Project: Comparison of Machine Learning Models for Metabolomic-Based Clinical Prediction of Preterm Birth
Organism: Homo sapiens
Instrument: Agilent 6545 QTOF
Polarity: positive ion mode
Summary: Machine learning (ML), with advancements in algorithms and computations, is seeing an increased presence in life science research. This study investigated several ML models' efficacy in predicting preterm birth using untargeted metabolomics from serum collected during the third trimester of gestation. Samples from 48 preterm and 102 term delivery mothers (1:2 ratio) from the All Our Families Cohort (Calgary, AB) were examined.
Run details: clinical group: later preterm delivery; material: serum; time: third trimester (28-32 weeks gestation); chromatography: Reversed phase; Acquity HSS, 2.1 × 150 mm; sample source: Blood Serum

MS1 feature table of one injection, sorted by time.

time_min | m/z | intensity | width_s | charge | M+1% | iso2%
4.52 | 848.486 | 1.3e3 | 22 | - | - | -
4.52 | 541.814 | 7.1e2 | 10 | - | - | -
4.52 | 194.115 | 1.1e3 | 4 | - | - | -
4.52 | 301.151 | 7.9e2 | 5 | - | - | -
4.53 | 511.286 | 9.4e2 | 17 | - | - | -
4.53 | 531.325 | 6.3e2 | 11 | 2 | 56 | -
4.53 | 849.487 | 6.1e2 | 25 | - | - | -
4.53 | 568.789 | 5.3e2 | 4 | - | - | -
4.54 | 552.805 | 1.4e3 | 11 | - | - | -
4.54 | 609.343 | 7.2e2 | 19 | - | - | -
4.54 | 731.407 | 5.6e2 | 18 | - | - | -
4.55 | 561.810 | 1.0e3 | 11 | 2 | 64 | -
4.55 | 495.240 | 6.0e2 | 3 | - | - | -
4.55 | 166.086 | 5.8e2 | 6 | - | - | -
4.55 | 129.091 | 7.9e2 | 5 | - | - | -
4.55 | 289.159 | 7.2e2 | 3 | - | - | -
4.55 | 639.357 | 6.2e2 | 14 | 2 | 67 | -
4.55 | 858.486 | 5.3e2 | 8 | - | - | -
4.55 | 596.289 | 5.2e2 | 4 | 3 | 85 | -
4.56 | 985.570 | 1.4e3 | 15 | - | - | -
4.56 | 875.503 | 1.2e3 | 18 | - | - | -
4.56 | 959.554 | 9.1e2 | 20 | - | - | -
4.56 | 565.281 | 6.9e2 | 3 | - | - | -
4.56 | 623.352 | 5.1e2 | 21 | - | - | -
4.56 | 123.044 | 6.9e2 | 3 | - | - | -
4.56 | 857.486 | 5.3e2 | 12 | - | - | -
4.57 | 617.345 | 1.1e3 | 14 | 2 | 78 | -
4.57 | 386.203 | 3.1e3 | 4 | 1 | 21 | -
4.57 | 248.125 | 1.7e3 | 3 | - | - | -
4.57 | 170.118 | 1.2e3 | 4 | - | - | -
4.57 | 567.327 | 1.1e3 | 11 | - | - | -
4.57 | 269.098 | 1.0e3 | 5 | - | - | -
4.57 | 253.141 | 9.3e2 | 5 | - | - | -
4.57 | 586.357 | 7.9e2 | 11 | - | - | -
4.57 | 142.122 | 7.1e2 | 4 | - | - | -
4.57 | 313.664 | 6.0e2 | 5 | - | - | -
4.58 | 588.373 | 2.3e3 | 4 | 1 | 26 | -
4.58 | 294.690 | 8.0e2 | 5 | 2 | 49 | -
4.58 | 530.823 | 7.5e2 | 12 | - | - | -
4.58 | 560.806 | 6.1e2 | 8 | 2 | 67 | -
4.58 | 213.073 | 1.0e3 | 4 | - | - | -
4.58 | 180.101 | 7.6e2 | 4 | - | - | -
4.59 | 218.175 | 1.4e3 | 3 | - | - | -
4.59 | 695.392 | 5.5e2 | 21 | - | - | -
4.59 | 616.342 | 5.3e2 | 24 | - | - | -
4.60 | 273.130 | 1.4e3 | 8 | - | - | -
4.60 | 224.127 | 7.8e2 | 5 | - | - | -
4.60 | 257.135 | 3.2e3 | 3 | 1 | 12 | -
4.60 | 260.154 | 1.6e3 | 10 | - | - | -
4.60 | 358.208 | 1.4e3 | 4 | - | - | -
4.60 | 608.841 | 9.4e2 | 11 | - | - | -
4.60 | 196.096 | 9.1e2 | 6 | - | - | -
4.60 | 283.161 | 6.6e2 | 6 | - | - | -
4.60 | 267.155 | 5.1e2 | 3 | - | - | -
4.61 | 199.131 | 8.8e2 | 3 | - | - | -
4.61 | 347.166 | 1.6e3 | 7 | - | - | -
4.61 | 237.161 | 5.3e2 | 4 | - | - | -
4.61 | 931.540 | 5.3e2 | 19 | - | - | -
4.62 | 402.234 | 1.8e3 | 4 | 1 | 20 | -
4.62 | 481.276 | 7.7e2 | 4 | - | - | -
4.62 | 664.877 | 5.4e2 | 14 | - | - | -
4.62 | 694.891 | 5.2e2 | 15 | - | - | -
4.63 | 566.329 | 3.1e3 | 10 | - | - | -
4.63 | 930.547 | 1.5e3 | 12 | - | - | -
4.63 | 117.549 | 1.4e3 | 4 | - | - | -
4.63 | 128.107 | 1.2e3 | 4 | - | - | -
4.63 | 265.104 | 9.9e2 | 9 | - | - | -
4.63 | 216.059 | 5.2e2 | 3 | - | - | -
4.63 | 98.975 | 5.1e2 | 11 | - | - | -
4.63 | 777.447 | 5.0e2 | 24 | 1 | 63 | -
4.63 | 209.078 | 2.5e3 | 6 | - | - | -
4.63 | 214.062 | 2.0e3 | 3 | - | - | -
4.63 | 331.209 | 1.7e3 | 3 | - | - | -
4.63 | 211.143 | 1.1e3 | 4 | - | - | -
4.63 | 145.100 | 9.3e2 | 6 | - | - | -
4.63 | 986.571 | 9.3e2 | 18 | - | - | -
4.63 | 239.070 | 7.3e2 | 4 | - | - | -
4.63 | 145.050 | 6.6e2 | 6 | - | - | -
4.63 | 154.042 | 5.4e2 | 2 | - | - | -
4.63 | 236.125 | 5.2e2 | 3 | - | - | -
4.64 | 239.088 | 2.5e3 | 4 | - | - | -
4.64 | 311.079 | 1.9e3 | 6 | - | - | -
4.64 | 153.554 | 1.1e3 | 5 | - | - | -
4.64 | 149.096 | 9.1e2 | 4 | - | - | -
4.64 | 173.096 | 8.8e2 | 4 | - | - | -
4.64 | 58.065 | 6.6e2 | 4 | - | - | -
4.64 | 615.346 | 6.1e2 | 16 | - | - | -
4.64 | 104.043 | 6.1e2 | 3 | - | - | -
4.64 | 586.859 | 5.8e2 | 9 | - | - | -
4.64 | 124.036 | 1.8e3 | 5 | - | - | -
4.64 | 663.874 | 1.4e3 | 11 | 2 | 92 | -
4.64 | 150.089 | 1.0e3 | 4 | - | - | -
4.64 | 451.249 | 9.7e2 | 4 | - | - | -
4.64 | 414.234 | 9.6e2 | 20 | - | - | -
4.64 | 119.085 | 6.7e2 | 7 | - | - | -
4.64 | 641.891 | 5.6e2 | 9 | - | - | -
4.64 | 246.101 | 5.4e2 | 5 | - | - | -
4.64 | 94.025 | 5.1e2 | 3 | - | - | -
4.65 | 144.549 | 3.3e3 | 7 | - | - | -
4.65 | 203.044 | 1.7e3 | 3 | - | - | -
4.65 | 672.879 | 1.0e3 | 13 | 2 | 86 | -
4.65 | 622.355 | 7.2e2 | 19 | - | - | -
4.65 | 328.069 | 5.8e2 | 4 | - | - | -
4.66 | 221.078 | 3.6e3 | 4 | 1 | 9 | -
4.66 | 225.073 | 2.6e3 | 4 | - | - | -
4.66 | 469.276 | 1.1e3 | 6 | 1 | 32 | -
4.66 | 135.080 | 5.8e2 | 8 | - | - | -
4.66 | 192.101 | 8.9e2 | 3 | - | - | -
4.67 | 929.544 | 3.3e3 | 11 | - | - | -
4.67 | 234.122 | 1.2e3 | 3 | - | - | -
4.67 | 531.800 | 5.8e2 | 13 | - | - | -
4.67 | 642.390 | 5.4e2 | 11 | - | - | -
4.67 | 400.219 | 5.8e2 | 3 | - | - | -
4.67 | 476.267 | 5.5e2 | 15 | - | - | -
4.68 | 719.408 | 1.6e3 | 15 | 1 | 52 | -
4.68 | 670.881 | 5.8e2 | 13 | - | - | -
4.68 | 183.062 | 3.0e3 | 3 | - | - | -
4.68 | 205.044 | 1.0e3 | 3 | - | - | -
4.68 | 120.531 | 5.2e2 | 3 | - | - | -
4.69 | 233.114 | 1.2e3 | 3 | - | - | -
4.69 | 609.307 | 6.8e2 | 4 | - | - | -
4.69 | 960.554 | 5.5e2 | 25 | - | - | -
4.69 | 262.088 | 5.1e2 | 4 | - | - | -
4.70 | 775.443 | 1.4e3 | 12 | 1 | 29 | -
4.70 | 350.224 | 8.6e2 | 9 | - | - | -
4.71 | 207.099 | 3.2e3 | 5 | - | - | -
4.71 | 229.106 | 2.5e3 | 4 | - | - | -
4.71 | 261.156 | 8.1e2 | 3 | - | - | -
4.71 | 285.005 | 6.3e2 | 4 | - | - | -
4.71 | 416.749 | 5.5e2 | 15 | - | - | -
4.71 | 671.876 | 5.4e2 | 21 | 2 | 104 | -
4.71 | 291.081 | 5.3e2 | 3 | - | - | -
4.71 | 386.203 | 3.7e3 | 3 | 1 | 23 | -
4.71 | 471.736 | 1.5e3 | 3 | 2 | 52 | -
4.71 | 728.412 | 1.4e3 | 10 | 2 | 65 | -
4.71 | 163.549 | 1.3e3 | 3 | - | - | -
4.71 | 733.422 | 5.7e2 | 25 | - | - | -
4.71 | 143.036 | 5.4e2 | 4 | - | - | -
4.72 | 257.135 | 2.8e3 | 4 | 1 | 10 | -
4.72 | 211.057 | 1.4e3 | 4 | - | - | -
4.72 | 719.909 | 1.1e3 | 10 | 1 | 28 | -
4.72 | 213.073 | 1.0e3 | 4 | - | - | -
4.72 | 250.143 | 8.2e2 | 3 | - | - | -
4.72 | 699.440 | 7.6e2 | 13 | - | - | -
4.72 | 587.335 | 6.9e2 | 14 | 2 | 85 | -
4.72 | 211.132 | 6.3e2 | 3 | - | - | -
4.72 | 734.421 | 5.5e2 | 23 | - | - | -
4.72 | 91.054 | 5.3e2 | 6 | - | - | -
4.72 | 569.312 | 3.1e3 | 3 | 1 | 23 | -
4.72 | 839.982 | 9.5e2 | 11 | - | - | -
4.72 | 727.410 | 7.3e2 | 18 | 2 | 84 | -
4.72 | 357.117 | 6.4e2 | 4 | - | - | -
4.72 | 642.869 | 6.0e2 | 13 | - | - | -
4.72 | 143.117 | 6.0e2 | 4 | - | - | -
4.73 | 103.054 | 2.1e3 | 3 | - | - | -
4.73 | 783.947 | 1.4e3 | 9 | 2 | 77 | -
4.73 | 831.479 | 8.5e2 | 13 | - | - | -
4.73 | 268.151 | 7.9e2 | 4 | - | - | -
4.73 | 782.945 | 6.9e2 | 13 | 2 | 92 | -
4.73 | 750.424 | 6.4e2 | 20 | - | - | -
4.73 | 805.960 | 5.8e2 | 12 | 2 | 125 | -
4.74 | 677.397 | 2.1e3 | 12 | 1 | 43 | -
4.74 | 774.942 | 1.1e3 | 13 | - | - | -
4.74 | 726.414 | 6.4e2 | 16 | - | - | -
4.74 | 219.098 | 2.0e3 | 3 | - | - | -
4.74 | 861.994 | 5.6e2 | 12 | - | - | -
4.75 | 839.480 | 1.2e3 | 12 | 1 | 50 | -
4.75 | 216.099 | 7.6e2 | 4 | - | - | -
4.76 | 921.428 | 1.8e3 | 3 | - | - | -
4.76 | 461.217 | 1.7e3 | 3 | 2 | 36 | -
4.76 | 736.440 | 1.6e3 | 11 | - | - | -
4.76 | 320.463 | 8.5e2 | 4 | - | - | -
4.76 | 608.756 | 8.5e2 | 3 | 2 | 55 | -
4.76 | 592.344 | 8.3e2 | 6 | 1 | 45 | -
4.76 | 597.766 | 7.8e2 | 3 | 2 | 73 | -
4.76 | 775.945 | 7.1e2 | 11 | - | - | -
4.76 | 411.495 | 6.5e2 | 3 | 3 | 61 | -
4.76 | 480.191 | 5.5e2 | 3 | 2 | 46 | -
4.76 | 383.129 | 1.5e3 | 4 | - | - | -
4.76 | 253.140 | 9.9e2 | 7 | - | - | -
4.76 | 283.114 | 9.6e2 | 6 | - | - | -
4.76 | 427.740 | 5.5e2 | 17 | - | - | -
4.76 | 838.977 | 5.4e2 | 13 | - | - | -
4.76 | 726.916 | 5.0e2 | 20 | - | - | -
4.77 | 830.476 | 1.3e3 | 14 | - | - | -
4.77 | 525.739 | 2.6e3 | 3 | 2 | 56 | -
4.77 | 363.477 | 1.4e3 | 4 | 3 | 63 | -
4.77 | 544.712 | 1.2e3 | 3 | 2 | 46 | -
4.77 | 536.730 | 9.5e2 | 3 | 2 | 58 | -
4.77 | 405.758 | 9.4e2 | 10 | - | - | -
4.78 | 554.249 | 1.3e3 | 3 | 2 | 57 | -
4.78 | 382.485 | 8.4e2 | 3 | 3 | 57 | -
4.78 | 218.115 | 6.4e2 | 4 | - | - | -
4.78 | 735.438 | 3.9e3 | 14 | - | - | -
4.78 | 830.977 | 9.7e2 | 12 | - | - | -
4.78 | 782.448 | 5.8e2 | 40 | - | - | -
4.78 | 307.114 | 5.5e2 | 5 | - | - | -
4.78 | 338.160 | 5.3e2 | 2 | - | - | -
4.79 | 251.174 | 1.8e3 | 3 | 1 | 18 | -
4.79 | 239.088 | 1.7e3 | 5 | - | - | -
4.79 | 886.010 | 9.4e2 | 10 | 1 | 77 | -
4.79 | 653.333 | 5.4e2 | 3 | - | - | -
4.79 | 126.091 | 2.6e3 | 3 | - | - | -
4.79 | 391.192 | 1.2e3 | 6 | - | - | -
4.79 | 698.404 | 7.5e2 | 15 | - | - | -
4.79 | 838.479 | 7.1e2 | 18 | - | - | -
4.79 | 685.101 | 6.2e2 | 4 | - | - | -
4.79 | 643.370 | 5.6e2 | 12 | - | - | -
4.79 | 267.155 | 5.1e2 | 10 | - | - | -
4.80 | 345.150 | 1.2e3 | 4 | - | - | -
4.80 | 685.356 | 6.4e2 | 5 | - | - | -
4.80 | 790.953 | 5.4e2 | 12 | 2 | 122 | -
4.81 | 895.014 | 1.0e3 | 11 | 2 | 93 | -
4.81 | 301.456 | 9.7e2 | 4 | - | - | -
4.81 | 449.837 | 8.4e2 | 3 | 3 | 69 | -
4.81 | 791.798 | 6.8e2 | 5 | - | - | -
4.81 | 432.707 | 1.7e3 | 3 | 2 | 53 | -
4.81 | 666.269 | 1.4e3 | 4 | 2 | 64 | -
4.81 | 655.278 | 1.3e3 | 3 | 2 | 65 | -
4.81 | 886.511 | 1.1e3 | 13 | 1 | 39 | -
4.81 | 791.997 | 7.9e2 | 6 | - | - | -
4.81 | 886.388 | 6.3e2 | 3 | - | - | -
4.81 | 792.199 | 5.6e2 | 6 | - | - | -
4.82 | 269.135 | 3.7e3 | 11 | 1 | 13 | -
4.82 | 251.124 | 3.0e3 | 10 | - | - | -
4.82 | 451.680 | 1.1e3 | 3 | 2 | 49 | -
4.82 | 161.057 | 6.9e2 | 5 | - | - | -
4.82 | 917.527 | 6.8e2 | 12 | - | - | -
4.82 | 837.481 | 6.4e2 | 15 | 2 | 84 | -
4.82 | 894.013 | 6.2e2 | 16 | - | - | -
4.82 | 211.142 | 5.3e2 | 2 | - | - | -
4.82 | 306.205 | 2.1e3 | 3 | 1 | 19 | -
4.82 | 215.125 | 1.1e3 | 4 | - | - | -
4.82 | 197.078 | 8.4e2 | 4 | - | - | -
4.82 | 676.669 | 7.8e2 | 4 | 3 | 107 | -
4.82 | 949.548 | 5.6e2 | 19 | - | - | -
4.82 | 257.100 | 5.4e2 | 10 | - | - | -
4.82 | 781.949 | 5.1e2 | 15 | - | - | -
4.83 | 165.088 | 3.3e3 | 3 | - | - | -
4.83 | 580.345 | 9.7e2 | 8 | 1 | 41 | -
4.83 | 318.164 | 1.3e3 | 3 | - | - | -
4.83 | 613.338 | 1.3e3 | 3 | 1 | 30 | -
4.83 | 941.544 | 9.8e2 | 14 | 2 | 82 | -
4.83 | 698.904 | 5.5e2 | 13 | 2 | 76 | -
4.84 | 788.465 | 1.3e3 | 16 | - | - | -
4.84 | 144.549 | 1.3e3 | 3 | - | - | -
4.84 | 95.085 | 1.1e3 | 4 | - | - | -
4.84 | 311.079 | 8.8e2 | 3 | - | - | -
4.84 | 153.554 | 8.2e2 | 4 | - | - | -
4.84 | 455.261 | 7.3e2 | 3 | - | - | -
4.84 | 151.075 | 7.3e2 | 4 | - | - | -
4.84 | 894.512 | 6.4e2 | 12 | - | - | -
4.84 | 263.086 | 6.0e2 | 4 | - | - | -
4.84 | 120.538 | 5.4e2 | 3 | - | - | -
4.84 | 896.017 | 5.3e2 | 13 | 2 | 68 | -
4.84 | 421.239 | 3.8e3 | 5 | 1 | 16 | -
4.84 | 224.126 | 1.0e3 | 4 | - | - | -
4.84 | 951.050 | 8.3e2 | 11 | 1 | 36 | -
4.84 | 203.065 | 7.7e2 | 6 | - | - | -
4.84 | 109.101 | 6.4e2 | 10 | - | - | -
4.84 | 655.735 | 6.2e2 | 10 | - | - | -
4.84 | 140.546 | 5.9e2 | 3 | - | - | -
4.85 | 957.571 | 1.9e3 | 15 | - | - | -
4.85 | 123.080 | 1.2e3 | 4 | - | - | -
4.85 | 538.808 | 1.1e3 | 16 | 1 | 33 | -
4.85 | 461.292 | 7.4e2 | 13 | - | - | -
4.85 | 809.471 | 6.7e2 | 13 | - | - | -
4.85 | 754.438 | 6.4e2 | 12 | 2 | 53 | -
4.85 | 183.101 | 5.4e2 | 17 | - | - | -
4.85 | 201.112 | 1.5e3 | 4 | - | - | -
4.85 | 137.060 | 7.6e2 | 3 | - | - | -
4.86 | 172.133 | 1.5e3 | 7 | - | - | -
4.86 | 297.180 | 1.4e3 | 4 | - | - | -
4.86 | 483.274 | 1.0e3 | 15 | 1 | 24 | -
4.86 | 950.548 | 8.9e2 | 12 | - | - | -
4.86 | 902.522 | 5.1e2 | 17 | 1 | 57 | -
4.87 | 846.505 | 2.4e3 | 17 | 1 | 49 | -
4.87 | 212.125 | 1.4e3 | 7 | - | - | -
4.87 | 472.283 | 5.8e2 | 13 | 2 | 73 | -
4.87 | 195.149 | 5.7e2 | 3 | - | - | -
4.87 | 247.054 | 5.1e2 | 5 | - | - | -
4.87 | 789.462 | 7.4e2 | 20 | - | - | -
4.87 | 942.546 | 7.1e2 | 15 | - | - | -
4.88 | 372.224 | 1.2e3 | 4 | 1 | 23 | -
4.88 | 958.572 | 9.4e2 | 17 | - | - | -
4.88 | 594.844 | 8.0e2 | 16 | - | - | -
4.88 | 753.937 | 6.4e2 | 12 | - | - | -
4.88 | 483.776 | 6.0e2 | 17 | - | - | -
4.88 | 809.972 | 5.9e2 | 12 | - | - | -
4.88 | 951.551 | 5.6e2 | 14 | - | - | -
4.88 | 229.104 | 3.2e3 | 6 | - | - | -
4.88 | 997.078 | 6.5e2 | 12 | 2 | 146 | -
4.88 | 691.412 | 5.6e2 | 22 | 1 | 68 | -
4.89 | 352.164 | 3.4e3 | 3 | 1 | 24 | -
4.89 | 315.136 | 8.4e2 | 4 | - | - | -
4.89 | 360.174 | 6.8e2 | 3 | - | - | -
4.89 | 162.089 | 5.5e2 | 3 | - | - | -
4.89 | 844.490 | 5.0e2 | 26 | - | - | -
4.89 | 317.156 | 1.2e3 | 10 | - | - | -
4.89 | 140.107 | 7.4e2 | 4 | - | - | -
4.90 | 539.311 | 1.0e3 | 12 | - | - | -
4.90 | 899.532 | 9.0e2 | 13 | - | - | -
4.90 | 239.125 | 2.4e3 | 4 | 1 | 16 | -
4.90 | 182.087 | 8.2e2 | 8 | - | - | -
4.90 | 703.412 | 6.7e2 | 14 | - | - | -
4.91 | 594.343 | 1.3e3 | 16 | - | - | -
4.91 | 865.005 | 5.3e2 | 12 | - | - | -
4.92 | 649.876 | 1.3e3 | 15 | - | - | -
4.92 | 483.288 | 1.0e3 | 3 | - | - | -
4.92 | 516.826 | 6.7e2 | 13 | 2 | 67 | -
4.92 | 706.413 | 6.5e2 | 18 | - | - | -
4.92 | 900.527 | 6.4e2 | 22 | - | - | -
4.92 | 948.549 | 5.1e2 | 21 | - | - | -
4.92 | 761.947 | 6.9e2 | 14 | - | - | -
4.93 | 527.817 | 5.5e2 | 15 | - | - | -
4.93 | 340.177 | 1.3e3 | 3 | 2 | 28 | -
4.93 | 227.125 | 1.2e3 | 7 | - | - | -
4.93 | 657.369 | 7.7e2 | 2 | 1 | 42 | -
4.94 | 217.154 | 2.1e3 | 4 | 1 | 14 | -
4.94 | 199.094 | 2.1e3 | 3 | - | - | -
4.94 | 705.411 | 1.4e3 | 14 | 2 | 71 | -
4.94 | 182.190 | 1.0e3 | 4 | - | - | -
4.94 | 865.506 | 6.4e2 | 13 | - | - | -
4.94 | 297.093 | 5.5e2 | 4 | - | - | -
4.94 | 383.195 | 9.2e2 | 3 | - | - | -
4.94 | 572.360 | 7.2e2 | 13 | - | - | -
4.94 | 486.189 | 7.1e2 | 3 | 2 | 46 | -
4.94 | 920.538 | 6.0e2 | 16 | - | - | -
4.94 | 971.371 | 5.5e2 | 4 | - | - | -
4.94 | 650.879 | 5.2e2 | 14 | - | - | -
4.95 | 435.218 | 7.1e2 | 6 | - | - | -
4.95 | 178.086 | 7.0e2 | 4 | - | - | -
4.96 | 132.080 | 5.4e2 | 3 | - | - | -
4.97 | 191.115 | 1.0e3 | 4 | - | - | -
4.97 | 238.143 | 8.2e2 | 3 | - | - | -
4.97 | 169.086 | 8.2e2 | 3 | - | - | -
4.97 | 636.370 | 6.5e2 | 23 | 1 | 45 | -
4.97 | 109.064 | 9.3e2 | 5 | - | - | -
4.98 | 465.265 | 2.0e3 | 5 | 1 | 23 | -
4.98 | 279.181 | 1.9e3 | 3 | - | - | -
4.98 | 140.094 | 1.8e3 | 3 | - | - | -
4.98 | 213.146 | 1.2e3 | 3 | - | - | -
4.98 | 165.088 | 1.0e3 | 3 | - | - | -
4.98 | 742.301 | 8.6e2 | 3 | 1 | 41 | -
4.98 | 814.480 | 5.8e2 | 14 | - | - | -
4.98 | 802.478 | 5.6e2 | 21 | - | - | -
4.98 | 976.571 | 5.2e2 | 12 | 1 | 55 | -
4.99 | 211.130 | 2.0e3 | 3 | - | - | -
4.99 | 650.379 | 1.1e3 | 16 | - | - | -
4.99 | 382.188 | 6.0e2 | 4 | - | - | -
4.99 | 267.156 | 5.0e2 | 8 | - | - | -
5.00 | 179.063 | 2.9e3 | 4 | 1 | 16 | -
5.00 | 760.944 | 1.4e3 | 14 | 2 | 96 | -
5.00 | 196.094 | 8.0e2 | 4 | - | - | -
5.00 | 207.062 | 5.4e2 | 7 | - | - | -
5.00 | 747.437 | 5.2e2 | 23 | 1 | 57 | -
5.01 | 231.122 | 1.3e3 | 3 | - | - | -
5.01 | 164.557 | 6.5e2 | 4 | - | - | -
5.01 | 823.987 | 5.2e2 | 19 | - | - | -
5.01 | 207.099 | 3.3e3 | 6 | - | - | -
5.01 | 213.110 | 7.9e2 | 6 | - | - | -
5.02 | 221.114 | 1.5e3 | 9 | - | - | -
5.02 | 362.189 | 1.4e3 | 3 | 2 | 35 | -
5.02 | 175.073 | 1.3e3 | 4 | - | - | -
5.02 | 816.980 | 1.1e3 | 15 | 2 | 75 | -
5.02 | 925.544 | 5.3e2 | 19 | - | - | -
5.03 | 872.012 | 1.1e3 | 13 | - | - | -
5.03 | 372.224 | 8.9e2 | 3 | - | - | -
5.03 | 712.417 | 5.5e2 | 14 | - | - | -
5.04 | 872.515 | 1.5e3 | 13 | 1 | 29 | -
5.04 | 279.119 | 1.5e3 | 4 | - | - | -
5.05 | 928.048 | 1.1e3 | 13 | 2 | 76 | -
5.05 | 257.098 | 5.4e2 | 5 | - | - | -
5.05 | 125.541 | 5.3e2 | 3 | - | - | -
5.05 | 235.094 | 1.8e3 | 4 | - | - | -
5.05 | 111.080 | 1.7e3 | 4 | - | - | -
5.05 | 181.084 | 1.6e3 | 3 | - | - | -
5.05 | 153.090 | 8.7e2 | 10 | - | - | -
5.06 | 361.182 | 1.3e3 | 8 | - | - | -
5.06 | 114.091 | 9.9e2 | 3 | - | - | -
5.06 | 873.015 | 7.7e2 | 13 | - | - | -
5.06 | 404.200 | 5.1e2 | 4 | - | - | -
5.06 | 816.480 | 1.4e3 | 14 | - | - | -
5.06 | 983.080 | 9.5e2 | 12 | 1 | 69 | -
5.07 | 219.098 | 8.4e2 | 4 | - | - | -
5.07 | 934.551 | 5.0e2 | 18 | - | - | -
5.09 | 927.547 | 1.2e3 | 15 | - | - | -
5.09 | 509.291 | 1.1e3 | 6 | 1 | 29 | -
5.09 | 401.176 | 8.1e2 | 3 | - | - | -
5.09 | 149.552 | 6.4e2 | 3 | - | - | -
5.09 | 983.582 | 1.4e3 | 13 | 1 | 32 | -
5.09 | 359.166 | 6.2e2 | 6 | - | - | -
5.09 | 281.098 | 5.1e2 | 12 | - | - | -
5.10 | 177.088 | 2.3e3 | 3 | - | - | -
5.10 | 212.059 | 1.5e3 | 6 | - | - | -
5.10 | 139.022 | 1.2e3 | 4 | - | - | -
5.10 | 251.184 | 2.7e3 | 5 | 1 | 13 | -
5.10 | 124.557 | 2.6e3 | 7 | - | - | -
5.10 | 159.536 | 9.6e2 | 4 | - | - | -
5.11 | 150.089 | 2.0e3 | 11 | - | - | -
